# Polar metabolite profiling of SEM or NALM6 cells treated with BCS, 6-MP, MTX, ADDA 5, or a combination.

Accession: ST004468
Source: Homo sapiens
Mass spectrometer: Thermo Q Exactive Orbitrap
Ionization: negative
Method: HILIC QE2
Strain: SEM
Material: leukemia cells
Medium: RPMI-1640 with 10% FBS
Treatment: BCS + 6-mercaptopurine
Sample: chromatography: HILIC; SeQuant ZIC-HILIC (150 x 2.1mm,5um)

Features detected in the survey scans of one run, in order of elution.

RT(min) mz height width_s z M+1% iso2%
2.20 87.009 2.7e5 18 - - -
2.20 224.003 2.7e5 3 - - -
2.20 190.063 2.6e5 9 - - -
2.20 98.036 2.6e5 4 - - -
2.20 173.084 2.6e5 19 - - -
2.20 112.017 2.5e5 6 - - -
2.20 201.079 2.5e5 9 - - -
2.20 134.074 2.5e5 13 - - -
2.20 165.032 2.5e5 9 - - -
2.20 155.048 2.5e5 6 - - -
2.20 174.068 2.4e5 9 - - -
2.20 190.074 2.4e5 9 - - -
2.20 180.043 2.4e5 4 - - -
2.20 135.069 2.4e5 12 - - -
2.20 165.079 2.4e5 9 - - -
2.20 129.032 2.4e5 6 - - -
2.20 167.059 2.4e5 6 - - -
2.20 129.021 2.4e5 19 - - -
2.20 115.053 2.3e5 6 - - -
2.20 161.085 2.3e5 13 - - -
2.20 162.032 2.3e5 6 - - -
2.20 203.058 2.3e5 6 - - -
2.20 99.009 2.3e5 18 - - -
2.20 217.074 2.3e5 7 - - -
2.20 245.972 2.2e5 3 - - -
2.20 389.128 2.2e5 6 - - -
2.20 170.987 2.2e5 6 - - -
2.20 96.057 2.1e5 13 - - -
2.20 182.039 2.1e5 9 - - -
2.20 232.085 2.1e5 3 - - -
2.20 94.030 2.1e5 16 - - -
2.20 379.032 2.1e5 5 - - -
2.20 228.090 2.0e5 3 - - -
2.20 93.009 2.0e5 16 - - -
2.20 182.058 2.0e5 6 - - -
2.20 112.006 2.0e5 16 - - -
2.20 113.001 2.0e5 6 - - -
2.20 123.016 2.0e5 7 - - -
2.20 167.047 2.0e5 6 - - -
2.25 129.094 1.3e6 9 - - -
2.25 157.053 6.4e5 19 - - -
2.25 146.074 3.1e5 16 - - -
2.25 144.058 2.8e5 15 - - -
2.25 198.079 1.9e5 19 - - -
2.27 228.161 1.0e6 3 1 8 -
2.27 130.042 9.6e5 15 - - -
2.27 131.038 8.1e5 19 - - -
2.27 135.031 3.2e5 24 - - -
2.27 186.080 2.9e5 19 - - -
2.27 295.898 2.5e5 9 - - -
2.27 213.079 2.2e5 19 - - -
2.27 366.971 1.9e5 13 - - -
2.30 90.010 4.2e5 12 - - -
2.30 120.022 3.2e5 21 - - -
2.30 76.988 3.0e5 7 - - -
2.32 83.025 1.5e6 7 - - -
2.32 138.003 2.2e5 10 - - -
2.35 109.042 1.8e6 9 - - -
2.35 85.004 5.0e5 19 - - -
2.35 171.104 4.4e5 16 - - -
2.35 74.025 3.1e5 18 - - -
2.35 105.020 2.9e5 21 - - -
2.35 241.085 2.4e5 6 - - -
2.35 117.021 2.1e5 19 - - -
2.35 213.974 2.0e5 7 - - -
2.37 276.011 3.7e5 6 2 36 -
2.37 125.989 2.6e6 4 - - -
2.37 199.977 2.2e6 4 - - -
2.37 279.992 1.7e6 4 1 12 -
2.37 222.982 1.5e6 3 1 6 4
2.37 121.001 1.1e6 9 - - -
2.37 503.982 1.0e6 4 1 30 10
2.37 201.974 6.8e5 4 - - -
2.37 122.026 5.0e5 21 - - -
2.37 129.057 4.9e5 6 - - -
2.37 153.024 4.8e5 6 - - -
2.37 147.031 3.5e5 19 - - -
2.37 122.009 3.3e5 6 - - -
2.37 89.024 3.2e5 18 - - -
2.37 180.989 3.2e5 6 - - -
2.37 480.975 3.1e5 3 1 23 49
2.37 111.010 2.9e5 18 - - -
2.37 161.991 2.6e5 7 - - -
2.37 136.995 2.3e5 7 - - -
2.37 446.972 2.2e5 3 - - -
2.39 560.993 2.1e6 4 1 23 6
2.40 165.068 2.8e6 6 - - -
2.40 237.052 2.7e6 3 1 10 -
2.40 518.051 2.2e6 3 1 20 -
2.40 515.982 2.2e6 3 1 21 8
2.40 141.984 1.8e6 6 - - -
2.40 176.036 9.9e5 6 - - -
2.40 133.042 9.6e5 7 - - -
2.40 259.533 7.8e5 7 - - -
2.40 128.994 7.8e5 6 - - -
2.40 206.005 7.3e5 6 - - -
2.40 123.058 6.6e5 19 - - -
2.40 475.111 5.4e5 3 1 15 -
2.40 207.013 5.3e5 6 - - -
2.40 143.981 4.9e5 6 - - -
2.40 133.013 4.8e5 6 - - -
2.40 334.051 4.8e5 4 1 17 -
2.40 661.058 4.5e5 3 1 27 -
2.40 214.146 4.5e5 4 - - -
2.40 117.047 3.7e5 7 - - -
2.40 526.166 3.6e5 3 - - -
2.40 120.005 3.3e5 6 - - -
2.40 173.119 3.1e5 6 - - -
2.40 110.992 3.0e5 7 - - -
2.40 136.055 2.9e5 4 - - -
2.40 278.013 2.8e5 6 - - -
2.40 490.882 2.6e5 3 1 6 -
2.40 157.088 2.4e5 9 - - -
2.40 253.047 2.2e5 3 - - -
2.40 222.000 2.2e5 4 - - -
2.40 260.028 2.1e5 6 2 32 -
2.40 421.017 2.0e5 3 - - -
2.40 167.047 2.0e5 7 - - -
2.45 259.031 2.7e6 7 1 4 -
2.52 237.052 1.3e6 7 - - -
2.52 279.992 2.9e5 7 - - -
2.55 94.981 1.7e6 7 - - -
2.55 107.037 5.2e5 9 - - -
2.55 117.021 2.7e5 7 - - -
2.55 105.047 2.5e5 9 - - -
2.55 76.970 2.0e5 6 - - -
2.57 193.009 2.6e6 10 1 8 -
2.57 121.042 1.7e6 9 - - -
2.57 109.042 1.4e6 9 - - -
2.57 91.022 4.0e5 6 - - -
2.57 461.041 2.1e5 19 - - -
2.60 226.019 2.1e6 3 1 9 4
2.60 222.982 1.6e6 4 1 8 5
2.60 150.003 1.0e6 7 - - -
2.60 306.986 1.0e6 3 1 12 -
2.60 515.982 7.8e5 3 1 24 7
2.60 333.014 6.6e5 6 - - -
2.60 820.574 4.8e5 7 1 47 -
2.60 646.988 4.6e5 7 1 35 13
2.60 766.544 3.4e5 6 - - -
2.60 172.992 3.0e5 9 - - -
2.60 290.990 2.7e5 3 - - -
2.60 337.991 2.7e5 3 1 5 4
2.60 846.592 2.2e5 9 - - -
2.60 183.996 2.2e5 7 - - -
2.60 750.549 2.0e5 9 1 47 -
2.65 222.982 1.3e6 3 1 8 -
2.65 237.052 4.2e5 3 - - -
2.69 73.017 4.2e5 10 - - -
2.69 76.988 3.0e5 10 - - -
2.72 83.025 1.0e6 21 - - -
2.77 91.022 4.0e5 36 - - -
2.77 83.014 3.3e5 9 - - -
2.79 446.972 1.7e6 5 1 16 8
2.79 109.042 1.5e6 12 - - -
2.79 150.003 1.5e6 6 - - -
2.79 413.942 6.3e5 4 1 16 10
2.79 122.008 6.3e5 6 - - -
2.79 364.061 5.8e5 15 - - -
2.79 126.013 5.7e5 18 - - -
2.79 161.991 5.6e5 9 - - -
2.79 237.052 5.3e5 4 - - -
2.79 261.937 5.0e5 15 - - -
2.79 310.003 4.3e5 6 1 16 -
2.79 242.177 3.3e5 22 - - -
2.79 220.019 2.8e5 4 - - -
2.79 128.010 1.9e5 18 - - -
2.89 820.575 4.7e5 7 1 47 -
2.89 260.028 3.6e5 25 - - -
2.89 101.061 2.3e5 31 - - -
2.89 846.592 2.2e5 7 1 50 -
2.89 219.176 2.0e5 53 - - -
2.92 157.125 4.2e5 72 - - -
2.92 200.998 2.5e5 62 - - -
2.92 766.544 2.3e5 6 - - -
2.94 135.946 2.6e5 44 - - -
2.97 91.030 2.0e6 6 - - -
2.97 132.058 1.9e6 6 1 5 -
2.97 148.053 1.6e6 6 - - -
2.97 107.037 1.5e6 6 - - -
2.97 136.053 1.5e6 6 - - -
2.97 124.053 1.5e6 6 - - -
2.97 122.037 1.4e6 6 - - -
2.97 121.053 1.4e6 6 - - -
2.97 120.058 1.3e6 7 - - -
2.97 134.037 1.2e6 7 - - -
2.97 130.042 1.2e6 7 - - -
2.97 92.025 1.2e6 6 - - -
2.97 145.053 1.1e6 7 - - -
2.97 163.064 1.1e6 6 - - -
2.97 95.025 1.0e6 6 - - -
2.97 81.046 1.0e6 12 - - -
2.97 110.037 9.7e5 6 - - -
2.97 111.021 9.4e5 6 - - -
2.97 118.043 9.2e5 6 - - -
2.97 137.037 9.1e5 24 - - -
2.97 133.053 8.9e5 7 - - -
2.97 125.037 8.8e5 6 - - -
2.97 150.069 8.1e5 6 - - -
2.97 82.041 8.0e5 6 - - -
